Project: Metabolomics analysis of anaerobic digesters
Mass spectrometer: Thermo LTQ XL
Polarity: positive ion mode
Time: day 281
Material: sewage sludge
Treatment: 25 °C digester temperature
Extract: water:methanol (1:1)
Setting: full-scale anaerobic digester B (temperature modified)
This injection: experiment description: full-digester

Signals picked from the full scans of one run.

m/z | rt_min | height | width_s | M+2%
124.086 | 9.20 | 1.0e4 | 4 | -
60.349 | 9.20 | 9.8e3 | 41 | -
411.321 | 9.20 | 8.7e3 | 5 | -
60.044 | 9.22 | 3.6e5 | 12 | -
158.996 | 9.22 | 7.5e4 | 52 | -
123.091 | 9.23 | 1.9e5 | 30 | -
165.109 | 9.23 | 1.1e5 | 7 | -
278.955 | 9.23 | 1.3e4 | 23 | -
198.950 | 9.23 | 9.8e3 | 13 | -
208.100 | 9.23 | 8.4e3 | 7 | -
203.139 | 9.25 | 3.4e5 | 8 | -
140.001 | 9.25 | 1.8e5 | 37 | -
379.136 | 9.25 | 2.3e4 | 16 | -
256.939 | 9.25 | 1.6e4 | 39 | -
653.872 | 9.25 | 1.5e4 | 9 | -
96.921 | 9.25 | 1.2e4 | 14 | -
643.405 | 9.25 | 1.1e4 | 20 | -
275.110 | 9.25 | 1.0e4 | 14 | -
328.223 | 9.25 | 1.0e4 | 20 | -
170.128 | 9.26 | 9.8e4 | 26 | -
201.026 | 9.26 | 3.2e4 | 51 | -
359.228 | 9.26 | 2.8e4 | 23 | -
138.938 | 9.26 | 1.8e4 | 11 | -
223.107 | 9.26 | 1.7e4 | 11 | -
195.122 | 9.26 | 8.1e3 | 8 | -
181.028 | 9.28 | 1.5e5 | 84 | -
326.067 | 9.28 | 2.9e4 | 21 | -
64.015 | 9.29 | 2.8e5 | 7 | -
179.048 | 9.29 | 7.6e4 | 16 | -
196.952 | 9.29 | 7.5e4 | 48 | -
399.260 | 9.29 | 1.7e4 | 8 | -
222.004 | 9.29 | 1.2e4 | 19 | -
294.929 | 9.29 | 1.2e4 | 22 | -
398.002 | 9.29 | 1.1e4 | 47 | -
192.141 | 9.31 | 8.0e4 | 44 | -
309.098 | 9.31 | 1.4e4 | 25 | -
183.047 | 9.31 | 1.4e4 | 29 | -
164.102 | 9.31 | 1.3e4 | 35 | -
217.004 | 9.31 | 1.2e4 | 16 | -
104.107 | 9.31 | 1.1e4 | 19 | -
